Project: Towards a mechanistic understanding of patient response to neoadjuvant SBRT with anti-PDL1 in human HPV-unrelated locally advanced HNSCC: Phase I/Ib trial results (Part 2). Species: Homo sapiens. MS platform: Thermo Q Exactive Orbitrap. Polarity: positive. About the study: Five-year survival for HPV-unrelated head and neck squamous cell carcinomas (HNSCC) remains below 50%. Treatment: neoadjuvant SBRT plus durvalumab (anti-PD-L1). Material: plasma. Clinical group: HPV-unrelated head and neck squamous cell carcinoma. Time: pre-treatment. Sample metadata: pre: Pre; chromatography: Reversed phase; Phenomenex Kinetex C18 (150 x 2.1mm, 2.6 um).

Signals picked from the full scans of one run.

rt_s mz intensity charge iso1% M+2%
41 307.112 5.2e5 - - -
41 248.149 5.1e5 - - -
41 271.074 5.1e5 - - -
41 104.053 4.6e5 - - -
41 209.092 4.5e5 - - -
41 131.053 4.5e5 - - -
41 163.123 4.5e5 - - -
41 310.976 4.4e5 - - -
41 139.050 4.3e5 - - -
41 187.058 4.3e5 - - -
41 192.069 4.2e5 - - -
41 241.031 4.2e5 - - -
41 123.055 4.2e5 - - -
41 172.133 4.1e5 - - -
42 188.070 3.2e6 1 13 -
42 205.097 2.5e6 - - -
42 232.027 8.2e5 - - -
42 170.096 1.2e6 - - -
42 435.038 6.4e5 - - -
42 373.160 4.6e5 - - -
42 254.009 4.2e5 - - -
43 258.110 1.7e6 1 6 -
43 164.930 1.2e6 - - -
43 367.991 9.1e5 1 14 -
43 102.034 8.2e5 - - -
43 212.143 6.7e5 - - -
43 167.013 6.3e5 - - -
43 457.020 5.9e5 - - -
43 389.972 4.9e5 - - -
44 140.011 1.1e6 - - -
45 177.102 2.6e6 1 11 -
45 83.060 2.0e7 1 4 -
45 84.081 1.8e7 1 5 -
45 74.060 5.8e6 1 3 -
45 146.027 8.2e5 1 5 7
45 381.986 1.8e6 1 12 30
46 585.188 1.3e6 1 24 -
46 331.045 6.1e5 - - -
46 247.092 1.5e6 - - -
47 235.092 4.9e6 1 10 1
47 189.087 4.2e6 1 8 -
47 187.071 7.3e5 - - -
47 150.058 6.8e5 - - -
48 349.017 1.4e6 - - -
48 317.056 1.1e6 - - -
48 638.099 9.2e5 1 30 -
48 88.076 8.8e5 1 5 -
48 642.106 6.1e5 1 39 10
48 351.012 5.7e5 1 13 -
48 143.081 5.4e5 - - -
48 641.108 4.2e5 - - -
48 342.015 4.2e5 - - -
51 204.123 2.2e6 1 9 -
51 169.035 1.3e6 1 6 -
52 102.055 5.6e5 - - -
52 150.058 8.8e5 - - -
53 182.081 2.4e6 1 8 -
53 177.102 1.7e6 1 11 -
53 130.050 1.5e6 1 5 -
53 136.076 9.0e5 1 7 -
53 149.023 7.1e5 - - -
53 165.055 5.4e5 1 9 -
53 210.061 5.4e5 1 7 -
53 215.016 4.4e5 1 10 -
55 346.009 4.9e6 1 11 2
55 350.015 2.1e6 - - -
58 132.102 8.9e6 1 6 -
58 86.096 2.9e6 1 5 -
63 371.020 1.5e6 1 13 -
63 337.014 5.2e5 - - -
63 174.957 4.2e5 - - -
67 80.049 3.2e6 1 5 -
68 79.042 4.2e5 - - -
69 102.091 1.8e6 - - -
69 82.065 1.3e6 - - -
73 143.040 7.4e5 - - -
75 85.076 5.5e5 - - -
76 373.160 2.0e6 1 16 -
79 152.071 2.9e6 1 8 -
79 345.129 2.5e6 1 14 2
79 328.102 9.0e5 1 14 -
81 158.003 4.4e5 - - -
82 116.962 6.6e5 - - -
86 139.982 9.9e5 - - -
86 98.512 8.8e5 - - -
88 102.091 1.4e6 - - -
88 141.959 4.2e5 - - -
89 113.964 8.9e5 - - -
89 144.957 5.5e5 - - -
91 166.086 4.2e6 1 9 -
92 120.081 2.2e6 1 8 -
96 100.076 1.3e6 1 4 -
101 194.117 5.7e5 - - -
102 102.128 1.1e6 1 5 -
102 158.961 6.1e5 - - -
102 99.512 1.2e6 1 13 -
102 100.510 5.0e5 - - -
102 115.964 5.9e5 - - -
102 403.170 4.5e5 - - -
103 185.983 3.0e6 1 5 -
103 140.986 2.1e6 1 4 2
103 184.985 1.8e6 - - -
103 141.983 1.4e6 1 3 -
103 182.985 1.2e6 1 5 -
103 182.081 1.1e6 - - -
103 163.133 1.1e6 1 9 -
103 375.139 9.1e5 - - -
103 175.955 6.9e5 - - -
103 167.998 6.8e5 - - -
103 279.159 6.3e5 1 17 -
103 174.957 5.6e5 - - -
103 199.988 4.6e5 - - -
103 128.951 4.2e5 - - -
103 232.027 4.6e6 1 8 3
103 426.211 3.2e6 1 22 -
103 100.011 2.3e6 - - -
103 186.981 6.8e5 - - -
103 153.139 6.7e5 - - -
103 249.054 5.2e5 - - -
103 828.089 5.1e5 - - -
103 195.993 4.8e5 - - -
103 710.077 4.7e5 - - -
103 709.934 4.7e5 - - -
103 141.994 4.2e5 - - -
103 200.972 4.2e5 - - -
103 144.982 6.1e7 1 4 46
103 185.128 3.7e6 1 8 -
103 103.955 2.6e6 - - -
103 121.966 2.3e6 - - -
103 412.196 1.1e6 - - -
103 105.954 1.1e6 - - -
103 123.964 1.0e6 - - -
103 232.154 8.3e5 - - -
103 126.091 4.5e5 - - -
104 146.060 1.7e6 - - -
104 253.128 1.2e6 - - -
104 239.148 1.2e6 - - -
104 270.154 9.8e5 - - -
104 144.081 9.4e5 - - -
104 132.081 6.1e5 - - -
104 227.079 5.9e5 - - -
104 275.109 5.5e5 - - -
104 298.186 5.2e5 - - -
104 326.280 4.2e5 - - -
104 188.070 3.7e7 1 12 -
104 205.097 3.1e7 1 12 -
104 181.072 5.1e6 1 7 -
104 300.201 2.3e6 - - -
104 283.175 1.2e6 1 11 -
104 159.092 8.9e5 1 12 -
104 261.144 5.1e5 - - -
104 456.222 5.0e5 - - -
104 118.065 4.7e5 - - -
104 180.065 4.7e5 - - -
104 314.180 4.1e6 1 13 -
104 250.180 2.3e6 - - -
104 297.154 1.1e6 - - -
104 280.190 1.0e6 - - -
104 622.291 9.1e5 1 22 -
104 608.312 8.0e5 - - -
104 342.212 5.1e5 - - -
105 152.070 3.1e7 1 9 -
105 344.227 7.7e6 1 16 -
105 358.207 5.6e6 1 15 2
105 227.175 1.6e6 - - -
105 236.164 1.5e6 - - -
105 328.160 1.2e6 - - -
105 327.201 1.1e6 - - -
105 313.085 1.0e6 - - -
105 246.170 9.0e5 - - -
105 338.149 8.8e5 - - -
105 333.115 7.5e5 - - -
105 341.180 5.9e5 - - -
105 388.253 1.0e7 1 18 -
105 402.233 7.6e6 1 17 -
105 432.280 6.5e6 1 19 -
105 80.049 4.8e6 1 5 -
105 372.186 3.1e6 1 13 -
105 416.212 1.9e6 1 17 -
105 327.264 1.2e6 - - -
105 316.121 1.0e6 - - -
105 371.227 7.5e5 - - -
105 377.141 7.2e5 - - -
105 174.112 4.3e5 - - -
105 476.306 3.9e6 1 23 -
105 446.259 3.1e6 1 21 -
105 490.285 1.9e6 1 23 -
105 460.238 8.4e5 1 18 -
106 520.332 1.8e6 1 24 -
106 534.311 8.2e5 - - -
106 79.042 6.0e5 - - -
106 564.358 5.7e5 - - -
106 84.081 5.6e7 1 6 -
106 195.088 7.8e6 1 7 -
106 82.065 2.2e6 - - -
106 265.118 1.6e6 1 18 -
106 340.259 1.1e6 - - -
106 201.160 8.1e5 - - -
106 304.211 5.7e5 - - -
106 504.264 4.9e5 - - -
106 737.729 4.2e5 - - -
106 264.195 1.3e7 1 16 -
106 250.180 2.1e6 1 16 -
106 114.091 1.3e6 - - -
106 453.343 8.8e5 - - -
106 260.185 4.9e5 - - -
107 142.123 8.8e5 - - -
107 170.117 2.7e6 1 8 -
107 188.128 1.5e6 - - -
107 210.110 5.7e5 - - -
107 180.065 7.6e5 - - -
108 286.201 3.3e6 1 14 -
108 218.211 1.4e6 - - -
109 310.201 1.4e6 1 17 -
109 135.084 1.2e6 - - -
109 211.144 5.5e5 - - -
109 112.021 4.8e5 - - -
109 288.216 2.3e6 1 15 -
109 332.243 4.6e5 - - -
109 184.133 4.2e5 - - -
109 172.133 1.0e6 1 9 -
109 514.348 5.6e5 1 31 -
110 157.988 2.8e6 - - -
110 181.014 1.4e6 - - -
110 216.981 7.4e5 - - -
110 215.983 6.4e5 - - -
110 183.010 5.5e5 - - -
110 339.227 5.1e5 1 14 -
110 226.012 4.8e5 - - -
110 156.138 1.2e6 - - -
110 464.191 7.7e5 1 29 -
110 111.519 7.5e6 1 4 -
110 112.018 3.9e6 - - -
110 528.364 9.3e5 1 29 -
110 368.087 7.1e5 1 17 -
110 262.159 6.5e5 1 21 -
110 354.071 5.6e5 1 19 -
110 550.345 4.7e5 1 26 -
111 213.196 1.6e6 1 10 -
111 246.242 1.3e6 1 15 -
111 276.174 7.9e5 1 23 -
111 84.057 6.3e5 - - -
111 90.507 5.9e5 - - -
111 384.082 4.4e6 1 15 3
111 139.988 3.9e6 1 4 -
111 156.991 2.9e6 1 4 37
111 314.232 2.7e6 1 15 -
111 154.990 1.8e6 1 5 -
111 199.015 1.7e6 1 6 -
111 132.531 8.3e5 - - -
111 137.133 6.1e5 1 11 -
111 109.522 5.6e5 - - -
111 91.006 5.5e5 - - -
111 585.270 5.3e5 1 39 -
111 198.017 4.6e5 - - -
112 223.988 5.8e5 - - -
112 111.020 1.0e7 - - -
112 110.020 2.7e6 - - -
112 131.533 1.9e6 - - -
112 84.057 6.7e5 - - -
112 113.017 5.8e5 - - -
112 328.248 4.6e5 - - -
112 316.248 3.6e6 1 17 -
114 496.339 4.9e7 1 27 5
114 274.273 5.6e6 1 17 -
114 241.227 2.2e6 1 15 -
114 342.263 1.1e6 1 22 -
114 297.645 8.6e5 2 44 -
114 301.284 6.0e5 1 20 -
114 317.659 5.4e5 - - -
115 144.982 1.6e8 1 4 46
115 83.060 1.1e8 1 5 -
115 703.574 1.5e6 - - -
115 518.321 1.5e6 1 25 -
115 97.076 1.1e6 1 5 -
115 84.057 8.0e5 - - -
115 114.073 6.5e5 - - -
115 297.146 6.4e5 - - -
115 101.071 4.6e5 - - -
115 302.214 4.2e5 - - -
115 400.077 1.9e6 1 17 -
115 368.279 4.8e5 1 23 -
116 344.279 6.0e5 1 27 -
116 522.354 8.7e6 1 28 4
116 230.247 1.0e6 1 17 -
116 84.057 7.4e5 - - -
116 704.577 6.1e5 - - -
116 226.180 4.8e5 1 16 -
117 103.955 5.8e6 - - -
117 147.983 3.1e6 1 2 -
117 105.953 2.4e6 1 2 -
117 145.979 1.0e6 - - -
117 147.977 4.6e5 - - -
117 370.294 4.2e5 1 29 -
118 208.096 1.0e6 1 12 -
118 784.584 4.7e5 1 44 -
118 758.568 2.2e6 1 47 -
118 760.584 1.3e6 1 46 -
118 786.600 7.7e5 - - -
119 343.295 5.0e5 1 19 -
119 304.299 5.9e5 1 22 -
121 424.341 6.8e5 1 27 -
122 228.196 5.9e5 1 14 -
123 400.341 4.6e5 1 22 -
123 426.357 1.1e6 1 26 3
135 280.263 5.4e5 1 17 -
149 338.341 1.6e6 1 23 3
172 256.263 8.0e5 1 17 -
174 282.279 5.4e6 1 20 2
192 101.071 5.4e5 1 5 -
203 144.982 7.3e6 1 4 45
203 284.294 9.6e5 1 19 1
224 105.042 1.1e6 1 4 -
224 80.948 4.9e5 - - -
224 144.982 8.4e6 1 4 45
227 123.040 7.4e5 1 13 15
228 131.533 1.9e7 - - -
228 89.507 8.3e6 - - -
228 114.017 8.2e6 - - -
228 102.034 7.6e6 - - -
228 109.522 6.4e6 - - -
228 223.988 5.3e6 1 3 -
228 496.339 4.2e6 1 25 4
228 115.015 3.7e6 - - -
228 102.509 3.3e6 - - -
228 130.522 2.8e6 - - -
228 94.045 2.8e6 - - -
228 213.011 1.6e6 1 7 59
228 139.018 1.4e6 - - -
228 122.547 1.4e6 - - -
228 167.013 1.1e6 - - -
228 758.569 1.1e6 1 48 -
228 94.502 1.1e6 - - -
228 136.062 9.4e5 - - -
228 81.520 8.1e5 - - -
228 760.584 7.9e5 1 45 16
228 786.600 6.3e5 1 48 -
228 102.535 6.2e5 - - -
228 217.007 5.9e5 - - -
228 703.574 5.8e5 1 53 -
228 297.146 5.7e5 - - -
228 114.519 5.6e5 - - -
228 115.516 4.3e5 - - -
228 132.531 6.8e6 - - -
228 205.017 6.4e6 1 6 88
228 111.521 4.9e6 - - -
228 190.979 2.8e6 1 6 57
228 116.015 2.7e6 - - -
228 163.990 2.7e6 1 4 23
228 209.013 2.3e6 - - -
228 226.012 1.9e6 1 8 38
228 93.504 1.8e6 - - -
228 132.035 1.8e6 - - -
228 171.985 1.7e6 - - -
228 103.507 1.5e6 - - -
228 520.339 1.3e6 1 29 -
228 296.146 1.2e6 2 29 -
228 524.370 1.2e6 1 26 -
228 108.023 1.2e6 - - -
228 178.991 1.1e6 - - -
228 180.950 1.1e6 - - -
228 149.988 1.0e6 - - -
228 194.975 1.0e6 - - -
228 104.507 1.0e6 - - -
228 133.530 1.0e6 - - -
228 162.984 9.7e5 - - -
228 182.947 8.9e5 - - -
228 173.982 8.9e5 1 13 69
228 124.956 8.8e5 - - -
228 119.014 8.7e5 - - -
228 140.951 8.7e5 - - -
228 522.355 8.3e5 1 29 -
228 112.518 7.9e5 - - -
228 111.039 7.9e5 - - -
228 90.526 6.6e5 - - -
228 221.977 6.4e5 - - -
228 287.632 6.4e5 2 28 -
228 95.502 6.3e5 - - -
228 133.033 6.2e5 - - -
228 99.014 5.3e5 - - -
228 132.032 4.9e5 - - -
228 406.747 4.6e5 2 56 -
228 482.323 4.6e5 1 25 -
228 237.020 4.6e5 - - -
229 120.025 5.8e5 - - -
229 164.981 4.6e5 - - -
229 98.961 7.0e5 - - -
229 182.018 5.2e5 - - -
230 111.020 7.3e7 - - -
230 111.519 6.1e7 1 4 -
230 112.018 2.9e7 - - -
230 184.985 6.8e6 - - -
230 90.507 5.0e6 - - -
230 113.017 3.9e6 - - -
230 68.993 6.9e5 - - -
230 108.067 5.7e5 - - -
230 297.645 4.5e5 - - -
230 83.060 1.0e8 1 5 -
230 139.988 2.7e7 1 4 39
230 84.081 1.2e7 - - -
